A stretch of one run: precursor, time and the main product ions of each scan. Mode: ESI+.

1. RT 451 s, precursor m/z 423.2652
[134.989:12% 153.000:48% 162.985:35% 180.996:100% 182.000:4% 199.007:15% 237.061:4%]

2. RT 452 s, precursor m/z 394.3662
[71.088:14% 85.105:35% 89.063:98% 90.065:7% 97.106:8% 107.075:10% 121.106:4% 131.089:5% 133.091:100% 134.096:11% 145.106:7% 147.044:6% 147.123:8% 151.102:20% 157.107:4% 177.119:18% 183.219:5% 195.131:82% 196.132:4% 207.022:4% 230.161:9% 251.046:4% 252.174:4% 277.107:5% 285.050:4% 293.076:8% 377.339:12% 378.342:4%]

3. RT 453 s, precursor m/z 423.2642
[89.063:3% 133.091:2% 134.989:12% 153.000:49% 162.985:35% 180.996:100% 181.999:4% 199.007:15% 237.060:4%]

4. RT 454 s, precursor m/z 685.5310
[85.105:8% 87.048:6% 89.063:58% 90.068:3% 99.121:4% 113.137:4% 117.095:8% 127.152:4% 131.074:4% 133.091:100% 134.093:8% 141.170:3% 177.118:43% 183.217:19% 221.147:9% 227.136:3% 271.273:5% 315.302:3% 355.294:14% 387.235:3% 445.245:26% 446.249:6% 503.327:5% 619.456:3% 651.402:4% 682.461:7% 683.435:3% 683.477:3%]

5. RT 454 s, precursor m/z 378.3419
[71.090:10% 85.105:34% 87.049:5% 89.063:100% 90.067:6% 105.036:5% 107.073:7% 133.089:61% 149.062:5% 151.102:17% 177.117:10% 195.130:39% 196.132:5% 230.163:9% 233.076:5%]

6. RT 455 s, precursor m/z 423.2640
[89.063:4% 133.092:3% 134.989:11% 153.000:49% 162.985:37% 180.996:100% 181.999:3% 199.007:14% 237.060:4%]

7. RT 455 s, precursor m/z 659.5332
[85.105:11% 87.048:4% 89.063:52% 90.067:4% 99.121:3% 113.135:5% 117.095:7% 127.152:6% 131.075:4% 133.091:100% 134.094:8% 141.168:3% 177.118:52% 178.121:5% 183.216:21% 221.146:13% 227.244:6% 265.170:4% 271.272:10% 309.198:4% 315.300:7% 355.293:3% 415.267:3% 459.294:13% 460.297:3% 641.503:21% 642.507:9% 659.534:11%]

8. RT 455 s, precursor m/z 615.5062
[71.089:5% 85.104:10% 87.047:3% 89.063:51% 99.121:4% 111.121:3% 113.137:6% 117.096:5% 127.152:5% 133.091:100% 134.095:6% 141.169:4% 175.102:3% 177.118:45% 178.122:5% 183.217:20% 221.146:11% 227.245:6% 265.173:4% 271.272:9% 315.300:9% 327.212:4% 371.238:4% 415.267:15% 416.271:4% 597.475:22% 598.478:9% 615.506:6%]

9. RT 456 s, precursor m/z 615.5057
[71.089:5% 85.105:12% 87.048:4% 89.064:62% 99.121:4% 113.136:7% 117.095:4% 127.153:7% 131.075:4% 133.091:100% 134.094:8% 141.169:4% 177.118:45% 178.121:6% 183.217:17% 184.221:4% 221.145:11% 227.245:5% 265.174:4% 271.272:6% 315.300:7% 327.213:3% 371.239:5% 415.266:17% 416.270:5% 597.475:22% 598.478:6% 615.504:5%]

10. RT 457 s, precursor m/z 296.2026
[95.088:6% 100.996:7% 119.005:6% 126.048:12% 137.016:6% 139.057:17% 145.021:19% 161.070:40% 163.034:33% 181.044:23% 183.085:26% 189.050:22% 197.015:6% 205.099:45% 207.060:78% 208.065:7% 215.037:10% 223.057:8% 225.070:26% 233.077:39% 251.088:83% 252.090:9% 252.177:7% 274.190:12% 275.196:7% 277.106:51% 278.109:17% 296.204:100%]

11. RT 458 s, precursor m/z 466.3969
[71.089:10% 85.105:20% 89.063:100% 90.067:2% 91.067:2% 97.105:4% 107.073:4% 109.105:2% 113.136:3% 133.091:78% 134.094:5% 151.113:2% 159.122:2% 162.986:3% 177.118:20% 180.995:7% 183.215:6% 195.129:7% 239.156:6% 249.046:2% 252.176:4% 271.273:2% 283.183:13% 284.189:3% 431.252:3% 431.327:3% 463.318:3% 464.325:2%]

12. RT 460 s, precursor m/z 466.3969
[69.074:5% 71.089:10% 85.103:8% 89.063:100% 90.069:5% 97.104:6% 107.088:6% 111.120:5% 133.091:91% 134.101:4% 147.123:5% 149.063:4% 177.116:17% 180.998:13% 183.218:5% 195.131:8% 205.020:6% 239.157:13% 249.050:7% 252.173:13% 283.186:11% 387.229:9% 431.262:9% 464.296:5%]

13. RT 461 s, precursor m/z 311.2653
[95.090:5% 105.037:54% 105.074:4% 107.090:4% 133.108:4% 149.065:100% 203.061:4% 311.265:44%]

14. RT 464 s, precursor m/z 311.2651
[81.074:8% 83.089:5% 91.059:4% 93.072:5% 95.089:7% 97.104:9% 105.036:42% 107.088:7% 111.086:4% 121.106:15% 149.064:100% 149.137:4% 163.156:4% 197.015:5% 237.192:6% 293.259:13% 303.190:7% 311.264:11%]

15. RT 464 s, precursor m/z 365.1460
[105.035:5% 153.002:4% 163.084:4% 174.995:6% 215.027:7% 243.105:6% 319.166:4% 365.147:100%]

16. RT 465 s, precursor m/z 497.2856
[85.104:2% 89.062:9% 133.090:11% 161.066:2% 177.119:3% 239.148:2% 261.115:3% 283.183:6% 284.188:2% 285.287:2% 293.138:3% 295.160:3% 303.195:2% 367.147:3% 367.217:5% 395.215:4% 441.220:18% 442.226:5% 443.349:2% 494.317:2% 495.304:2% 495.356:4% 497.285:100%]

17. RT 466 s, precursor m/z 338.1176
[105.038:34% 159.000:53% 177.014:43% 338.118:100%]

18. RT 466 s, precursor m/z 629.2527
[89.062:3% 105.037:1% 133.090:8% 138.095:2% 163.081:3% 175.101:1% 177.117:4% 189.021:2% 197.234:2% 221.144:1% 243.107:1% 261.117:32% 262.120:3% 287.096:3% 325.208:4% 337.115:4% 338.116:2% 385.175:2% 409.136:29% 410.143:5% 411.145:1% 415.272:2% 507.213:11% 508.218:4% 611.491:2% 627.403:1% 627.458:2% 629.253:100%]

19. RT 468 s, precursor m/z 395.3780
[81.074:24% 93.072:14% 95.089:25% 105.074:24% 107.089:20% 109.106:20% 117.074:16% 119.088:16% 121.105:13% 123.121:15% 131.090:31% 133.105:53% 135.121:13% 143.090:16% 145.106:100% 146.109:14% 147.121:52% 157.106:22% 159.122:95% 160.125:13% 161.138:25% 173.138:24% 185.138:13% 187.155:11% 199.155:23% 213.171:15% 255.219:15% 395.378:69%]

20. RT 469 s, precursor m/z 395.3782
[81.074:34% 91.057:13% 93.073:13% 95.089:43% 98.988:13% 105.073:33% 107.090:23% 109.105:28% 117.074:14% 119.089:18% 121.106:16% 123.121:24% 131.089:33% 133.105:51% 135.120:18% 143.090:13% 145.106:97% 146.109:14% 147.122:54% 149.137:15% 157.105:29% 159.121:100% 161.137:25% 173.137:23% 185.139:19% 199.154:25% 213.171:20% 395.379:71%]

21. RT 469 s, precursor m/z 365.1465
[85.105:5% 105.038:6% 151.103:4% 163.082:5% 243.107:6% 365.147:100%]

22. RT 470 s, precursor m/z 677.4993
[184.080:1% 337.115:21% 338.120:3% 365.146:42% 366.151:8% 675.424:2% 675.466:3% 677.499:100%]

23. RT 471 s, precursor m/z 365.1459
[105.037:4% 215.029:5% 243.104:6% 365.146:100%]

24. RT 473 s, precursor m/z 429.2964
[107.090:8% 109.032:11% 121.104:3% 125.063:10% 125.101:34% 127.043:6% 133.067:4% 135.083:8% 149.062:3% 151.080:67% 152.085:9% 153.098:5% 161.063:6% 165.057:5% 169.090:7% 179.076:72% 180.079:8% 195.070:4% 197.087:55% 198.088:5% 207.072:25% 207.140:3% 208.074:4% 225.082:100% 226.086:10% 253.148:4% 427.318:24% 427.351:50%]

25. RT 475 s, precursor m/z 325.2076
[95.089:4% 184.212:17% 185.213:3% 186.228:100% 187.231:16% 323.196:3% 325.205:15%]

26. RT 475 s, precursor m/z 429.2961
[83.088:3% 107.090:3% 125.098:14% 135.082:8% 151.080:28% 161.064:3% 179.076:34% 180.077:4% 197.086:22% 207.074:11% 225.081:28% 226.086:3% 427.349:100%]

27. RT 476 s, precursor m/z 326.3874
[184.211:2% 186.176:1% 186.227:23% 187.230:3% 326.388:100%]

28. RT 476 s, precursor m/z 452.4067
[89.063:59% 95.087:37% 109.104:49% 123.120:22% 133.090:62% 135.122:21% 139.115:18% 157.106:18% 159.121:23% 171.122:26% 177.119:29% 187.155:21% 197.140:23% 239.155:39% 245.234:100% 246.236:25% 269.234:28% 289.186:24% 295.252:18% 325.299:35% 367.338:18%]

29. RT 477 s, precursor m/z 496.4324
[89.062:41% 133.090:100% 177.117:34% 261.116:35% 283.184:47% 439.207:32% 477.357:31% 493.348:37% 494.359:22%]

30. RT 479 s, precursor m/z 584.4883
[85.104:9% 89.063:40% 117.094:6% 133.090:100% 177.117:41% 178.118:6% 197.231:7% 221.149:9% 261.124:7% 265.166:7% 270.322:11% 309.069:16% 327.210:9% 333.290:12% 371.235:38% 372.243:15% 411.372:10% 567.467:7% 581.428:6% 582.340:6% 582.398:10% 584.482:8%]

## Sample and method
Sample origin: Homo sapiens
Acquired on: maXis
Study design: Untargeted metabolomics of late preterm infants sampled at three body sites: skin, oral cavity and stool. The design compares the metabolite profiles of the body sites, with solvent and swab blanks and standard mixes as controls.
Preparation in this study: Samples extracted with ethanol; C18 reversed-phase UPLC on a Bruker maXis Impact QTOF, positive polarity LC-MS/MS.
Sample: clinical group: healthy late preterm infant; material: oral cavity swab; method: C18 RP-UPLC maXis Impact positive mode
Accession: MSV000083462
